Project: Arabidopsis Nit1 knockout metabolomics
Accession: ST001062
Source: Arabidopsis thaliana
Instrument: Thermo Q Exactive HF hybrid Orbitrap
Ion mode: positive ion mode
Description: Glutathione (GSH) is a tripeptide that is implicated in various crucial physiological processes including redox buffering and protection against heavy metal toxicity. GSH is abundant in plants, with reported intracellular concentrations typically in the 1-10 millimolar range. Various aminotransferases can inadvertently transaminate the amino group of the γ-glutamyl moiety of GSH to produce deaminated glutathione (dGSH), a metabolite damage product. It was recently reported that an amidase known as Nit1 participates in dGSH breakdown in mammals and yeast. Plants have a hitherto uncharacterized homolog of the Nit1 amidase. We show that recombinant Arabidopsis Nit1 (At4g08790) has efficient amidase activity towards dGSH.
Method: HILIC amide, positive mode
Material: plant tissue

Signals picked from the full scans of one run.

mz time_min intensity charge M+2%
204.088 5.16 3.1e6 1 -
481.135 5.16 2.4e6 1 12
464.108 5.16 1.4e6 1 -
353.171 5.16 1.7e6 1 -
293.117 5.17 9.0e6 1 6
249.116 5.17 3.3e6 - -
92.037 5.17 1.0e6 - -
301.140 5.18 2.6e6 1 -
405.169 5.18 1.1e6 1 -
153.127 5.19 2.3e6 - -
208.083 5.20 2.3e6 1 8
254.085 5.21 8.2e6 1 4
416.138 5.21 6.9e6 1 4
132.048 5.21 5.3e6 1 4
506.166 5.21 3.6e6 1 5
370.136 5.21 1.9e6 1 -
326.124 5.21 1.2e6 - -
513.120 5.21 1.0e6 - -
191.143 5.21 2.2e6 1 -
457.207 5.21 2.2e6 1 -
520.340 5.21 2.0e6 1 -
209.154 5.21 1.5e6 1 -
133.101 5.21 1.4e6 - -
558.281 5.22 8.0e6 1 6
284.134 5.22 1.6e6 - -
474.234 5.22 1.3e6 1 -
102.128 5.23 3.9e6 - -
252.090 5.24 2.2e6 - -
85.028 5.24 1.2e6 - -
213.036 5.24 6.1e6 - -
127.039 5.24 4.6e6 1 -
162.055 5.24 4.1e6 1 -
73.065 5.24 2.2e6 - -
111.044 5.24 2.1e6 - -
166.073 5.24 1.6e6 - -
145.050 5.24 1.6e6 - -
289.092 5.25 7.6e6 1 3
153.127 5.25 6.9e6 1 -
518.325 5.25 1.6e6 1 -
368.228 5.26 2.6e6 1 -
558.191 5.26 5.4e6 1 6
513.133 5.26 5.1e6 1 10
319.144 5.26 4.2e6 1 -
99.778 5.26 2.2e6 - -
117.057 5.27 8.3e6 1 -
177.048 5.27 6.3e6 1 6
147.055 5.27 3.7e6 - -
189.048 5.27 2.6e6 1 -
381.112 5.27 2.4e6 1 -
145.052 5.27 1.9e6 1 -
132.045 5.27 1.7e6 - -
219.059 5.27 1.6e6 1 -
99.781 5.27 1.5e6 - -
144.068 5.27 1.3e6 - -
162.037 5.27 1.2e6 - -
117.057 5.29 4.1e6 1 -
448.182 5.29 2.1e6 1 -
252.109 5.29 1.2e6 - -
162.095 5.30 7.8e6 1 5
96.044 5.30 6.3e6 1 -
324.148 5.30 3.4e6 1 -
269.102 5.30 1.5e6 1 -
383.218 5.30 1.1e6 1 -
314.181 5.31 2.7e6 - -
84.045 5.31 1.6e6 - -
396.223 5.31 1.5e6 1 -
350.127 5.31 1.1e6 1 -
100.076 5.32 8.8e6 - -
208.083 5.32 8.4e6 1 9
169.257 5.32 6.6e6 1 -
370.136 5.32 6.2e6 1 10
102.128 5.32 3.7e6 - -
170.140 5.32 1.7e6 1 -
190.072 5.32 1.3e6 - -
110.097 5.32 1.3e6 - -
66.116 5.33 1.9e6 - -
68.130 5.33 1.7e6 - -
558.282 5.33 8.3e6 1 -
287.124 5.33 6.1e6 1 -
346.150 5.33 5.1e6 1 -
513.121 5.33 3.8e6 1 7
520.340 5.33 3.4e6 1 -
100.076 5.34 8.3e6 - -
496.340 5.34 4.0e6 1 -
294.097 5.34 2.2e6 1 -
496.093 5.34 1.2e6 - -
116.071 5.35 1.4e6 - -
516.172 5.36 4.9e6 1 6
99.055 5.36 3.0e6 - -
464.213 5.36 2.9e6 1 -
518.325 5.36 2.5e6 1 -
88.051 5.36 1.1e6 - -
100.076 5.38 8.4e6 - -
298.150 5.38 7.8e6 1 2
807.345 5.38 2.1e6 1 13
174.113 5.38 1.1e6 - -
134.081 5.39 6.2e6 1 -
88.076 5.39 5.8e6 - -
81.045 5.39 4.8e6 1 -
232.129 5.39 2.2e6 - -
303.105 5.39 1.5e6 1 -
520.340 5.40 1.8e6 1 -
310.147 5.40 6.6e6 1 5
252.109 5.40 3.6e6 1 8
247.075 5.40 1.5e6 1 -
91.054 5.41 1.7e6 - -
496.340 5.41 1.6e6 1 -
90.091 5.42 1.7e6 - -
130.159 5.42 1.0e6 - -
363.069 5.42 5.5e6 1 -
379.043 5.42 4.5e6 1 -
261.163 5.42 2.3e6 - -
703.149 5.42 1.8e6 1 -
234.124 5.42 1.7e6 1 -
518.325 5.42 1.2e6 - -
103.054 5.42 1.1e6 - -
119.049 5.43 2.7e6 - -
191.049 5.43 1.9e6 - -
366.178 5.44 1.7e6 - -
700.199 5.44 1.1e6 - -
499.105 5.45 5.1e6 1 -
89.526 5.46 7.9e6 - -
89.528 5.46 4.9e6 - -
482.079 5.46 2.0e6 1 -
89.777 5.46 1.2e6 - -
175.039 5.47 8.4e6 - -
399.140 5.47 7.9e6 1 -
147.044 5.47 6.9e6 1 -
91.054 5.47 4.6e6 1 -
340.079 5.47 3.9e6 - -
119.049 5.47 3.8e6 1 -
307.177 5.47 3.8e6 1 -
531.128 5.47 2.1e6 - -
174.055 5.47 1.4e6 - -
161.100 5.47 1.2e6 - -
281.106 5.47 1.2e6 - -
326.063 5.47 1.0e6 - -
341.163 5.47 8.3e6 1 5
225.076 5.47 1.9e6 - -
460.145 5.47 1.1e6 - -
90.091 5.48 7.7e6 - -
287.124 5.48 7.6e6 1 -
126.066 5.48 1.8e6 - -
145.050 5.48 1.6e6 - -
457.207 5.48 1.0e6 1 -
138.091 5.49 8.5e6 - -
253.128 5.49 6.7e6 1 -
133.061 5.49 1.7e6 - -
414.162 5.49 1.6e6 - -
156.113 5.49 1.4e6 - -
261.164 5.49 1.4e6 - -
125.071 5.49 1.4e6 - -
85.029 5.49 1.2e6 - -
146.063 5.50 7.4e6 1 -
96.081 5.51 7.1e6 1 -
344.117 5.51 5.2e6 1 -
453.103 5.51 5.2e6 1 10
647.272 5.51 2.5e6 1 -
436.077 5.51 2.2e6 - -
301.158 5.52 3.1e6 - -
245.150 5.52 2.2e6 - -
340.197 5.52 1.3e6 - -
148.079 5.53 6.0e6 - -
610.213 5.53 3.9e6 - -
191.143 5.53 2.5e6 - -
310.132 5.53 2.0e6 - -
407.203 5.53 1.8e6 - -
352.197 5.53 1.8e6 - -
307.123 5.53 1.2e6 - -
523.145 5.53 1.0e6 - -
89.095 5.54 1.9e6 - -
275.197 5.54 1.4e6 - -
71.069 5.54 1.4e6 - -
544.276 5.55 2.8e6 - -
127.123 5.56 2.6e6 - -
87.075 5.56 2.5e6 - -
74.071 5.56 2.0e6 - -
534.415 5.56 1.4e6 1 -
283.238 5.56 1.2e6 - -
233.132 5.56 1.1e6 - -
322.169 5.57 6.1e6 1 -
87.074 5.57 3.0e6 - -
87.848 5.57 2.1e6 - -
88.304 5.57 2.0e6 - -
90.534 5.57 1.7e6 - -
406.171 5.57 1.3e6 - -
90.536 5.57 1.1e6 - -
194.154 5.57 1.7e6 - -
235.100 5.57 1.3e6 - -
87.850 5.57 1.3e6 - -
88.303 5.59 1.5e6 - -
461.145 5.59 1.5e6 - -
587.245 5.59 1.3e6 - -
112.087 5.59 4.6e6 - -
129.102 5.59 3.0e6 - -
185.165 5.61 1.7e6 - -
320.134 5.62 4.9e6 1 -
374.076 5.62 4.7e6 1 14
212.023 5.62 3.2e6 - -
145.050 5.62 1.6e6 - -
396.058 5.62 1.1e6 - -
156.113 5.62 5.4e6 1 -
313.032 5.62 4.0e6 1 -
359.117 5.62 3.1e6 1 -
287.110 5.62 3.0e6 - -
298.115 5.62 2.4e6 - -
379.043 5.62 2.0e6 - -
345.130 5.62 1.5e6 - -
312.129 5.62 1.5e6 - -
491.167 5.62 1.5e6 - -
303.084 5.62 1.4e6 - -
386.145 5.62 1.3e6 - -
85.028 5.62 1.2e6 - -
363.069 5.62 1.2e6 - -
219.153 5.63 7.5e6 1 5
102.128 5.63 2.7e6 - -
229.107 5.63 2.2e6 1 -
179.074 5.63 1.9e6 - -
118.086 5.63 1.5e6 - -
161.063 5.63 1.3e6 - -
247.148 5.63 1.1e6 - -
466.293 5.64 4.0e6 1 -
368.192 5.64 2.0e6 1 -
386.120 5.64 2.0e6 - -
556.239 5.64 1.1e6 1 -
118.065 5.65 2.3e6 - -
452.130 5.65 2.1e6 1 -
134.118 5.65 1.4e6 - -
268.104 5.65 1.5e6 - -
444.244 5.65 1.2e6 1 -
430.157 5.66 1.3e6 1 -
100.076 5.67 9.1e6 - -
611.220 5.67 1.6e6 - -
113.048 5.68 5.4e6 - -
224.091 5.68 4.4e6 - -
95.024 5.68 2.3e6 - -
94.040 5.68 1.2e6 - -
338.124 5.68 1.1e6 - -
113.048 5.68 5.7e6 - -
120.102 5.69 1.7e6 - -
614.245 5.69 1.2e6 1 -
319.107 5.69 1.1e6 - -
568.251 5.70 3.9e6 1 -
306.076 5.70 1.2e6 - -
127.087 5.70 1.1e6 - -
457.207 5.71 8.6e6 1 5
191.143 5.71 3.4e6 1 -
208.064 5.71 2.6e6 - -
439.197 5.71 2.4e6 1 -
490.229 5.71 1.7e6 1 -
114.037 5.71 1.5e6 - -
74.060 5.71 6.2e6 - -
237.112 5.71 2.4e6 1 -
473.202 5.71 1.5e6 1 -
225.149 5.71 1.2e6 - -
474.234 5.72 2.0e6 1 -
147.077 5.73 1.2e6 - -
114.037 5.74 6.4e6 1 4
163.040 5.74 5.0e6 - -
422.061 5.74 4.9e6 1 15
294.101 5.74 4.2e6 1 -
309.083 5.74 2.2e6 - -
504.157 5.74 2.1e6 1 -
85.524 5.74 1.8e6 - -
81.022 5.74 1.8e6 - -
178.036 5.74 1.7e6 - -
404.051 5.74 1.5e6 - -
763.157 5.74 1.3e6 1 25
291.072 5.74 1.2e6 - -
128.053 5.74 1.1e6 - -
81.023 5.74 1.1e6 - -
85.526 5.74 1.1e6 - -
103.058 5.74 1.1e6 - -
82.065 5.74 3.6e6 - -
130.069 5.74 2.4e6 - -
87.026 5.74 2.2e6 - -
212.059 5.74 1.7e6 - -
439.088 5.74 1.1e6 - -
209.154 5.75 1.4e6 - -
422.166 5.76 2.4e6 1 -
314.181 5.76 1.3e6 - -
113.071 5.77 7.3e6 1 -
272.113 5.77 2.6e6 1 -
113.023 5.77 2.3e6 - -
119.016 5.79 3.7e6 1 6
235.119 5.79 1.6e6 1 -
343.088 5.80 6.0e6 1 8
573.488 5.80 4.6e6 1 -
575.504 5.80 4.0e6 1 8
631.277 5.80 3.1e6 1 -
143.034 5.80 2.9e6 - -
298.150 5.80 1.9e6 - -
850.545 5.80 1.8e6 1 -
332.200 5.80 1.7e6 1 -
170.118 5.80 1.6e6 - -
463.124 5.80 1.6e6 1 -
852.560 5.80 1.5e6 1 12
492.208 5.80 1.4e6 1 -
833.518 5.80 1.2e6 1 -
479.119 5.80 1.1e6 1 -
388.161 5.80 7.9e6 1 3
116.107 5.80 1.0e6 - -
156.113 5.81 3.7e6 - -
119.016 5.82 3.2e6 - -
161.092 5.83 8.6e6 1 2
262.119 5.83 3.6e6 1 -
490.229 5.83 2.5e6 1 -
205.123 5.83 1.3e6 - -
263.179 5.83 1.2e6 1 -
144.066 5.84 2.9e6 1 -
152.074 5.84 2.9e6 1 4
305.150 5.84 1.4e6 1 -
130.050 5.85 5.8e6 - -
143.034 5.85 4.7e6 1 -
156.113 5.85 4.5e6 1 -
338.124 5.85 2.7e6 1 -
265.119 5.85 2.5e6 1 -
409.111 5.85 2.3e6 1 -
500.177 5.85 2.2e6 - -
381.202 5.85 2.1e6 1 -
144.982 5.85 1.7e6 - -
384.166 5.85 1.7e6 1 -
84.045 5.85 1.6e6 - -
339.071 5.85 1.5e6 - -
180.087 5.85 1.5e6 - -
422.203 5.85 1.5e6 1 -
425.085 5.85 1.4e6 - -
116.071 5.86 1.5e6 1 -
100.076 5.87 9.1e6 - -
358.150 5.87 5.6e6 1 -
501.187 5.87 2.7e6 1 -
134.063 5.87 2.3e6 - -
471.177 5.87 1.2e6 1 -
202.126 5.87 1.1e6 - -
126.066 5.88 7.8e6 1 -
277.129 5.88 4.0e6 1 -
382.190 5.88 3.8e6 1 5
220.137 5.88 3.6e6 1 -
115.075 5.88 1.1e6 - -
172.097 5.89 5.1e6 1 -
118.065 5.89 2.1e6 - -
314.092 5.89 1.9e6 1 -
633.293 5.89 1.7e6 1 -
374.145 5.90 2.0e6 1 -
165.095 5.91 4.2e6 1 4
310.078 5.91 1.3e6 - -
112.051 5.92 5.7e6 - -
552.208 5.92 2.9e6 1 -
327.147 5.92 1.9e6 1 -
205.137 5.92 1.3e6 - -
367.169 5.92 1.2e6 - -
287.055 5.92 4.8e6 1 -
147.044 5.92 3.2e6 - -
66.128 5.92 2.6e6 - -
449.108 5.92 1.6e6 1 -
339.108 5.92 1.5e6 - -
186.022 5.92 1.4e6 - -
66.129 5.92 1.4e6 - -
295.085 5.92 1.1e6 - -
424.182 5.93 1.7e6 1 -
385.125 5.93 1.1e6 1 -
175.039 5.94 8.4e6 1 -
156.113 5.94 4.4e6 - -
219.116 5.94 3.7e6 1 -
359.117 5.94 2.9e6 1 -
340.079 5.94 2.4e6 - -
91.054 5.94 2.3e6 1 -
305.150 5.94 1.7e6 1 -
386.145 5.94 1.5e6 1 -
541.359 5.94 1.4e6 1 -
148.061 5.94 1.2e6 - -
539.343 5.94 1.1e6 1 -
703.149 5.95 3.4e6 1 -
119.049 5.95 2.6e6 1 -
236.132 5.95 2.2e6 - -
719.122 5.95 1.1e6 1 -
318.185 5.95 1.1e6 - -
354.176 5.95 6.4e6 1 2
175.148 5.95 3.4e6 1 -
344.103 5.95 1.6e6 1 -
383.128 5.96 3.2e6 1 -
245.186 5.96 1.2e6 - -
381.202 5.97 1.4e6 1 -
365.093 5.97 1.2e6 - -
221.084 5.97 3.8e6 1 -
500.155 5.97 2.2e6 1 -
366.101 5.97 1.5e6 - -
558.191 5.97 1.5e6 1 29
325.140 5.97 1.1e6 - -
100.076 5.98 7.8e6 - -
147.047 5.98 6.3e6 1 5
496.106 5.98 4.1e6 1 -
479.079 5.98 3.8e6 1 -
381.112 5.98 2.6e6 1 -
118.065 5.98 2.3e6 - -
478.213 5.98 1.4e6 1 -
99.778 5.98 1.4e6 - -
119.053 5.99 1.1e6 - -
219.059 5.99 1.1e6 - -
165.058 6.00 7.8e6 1 4
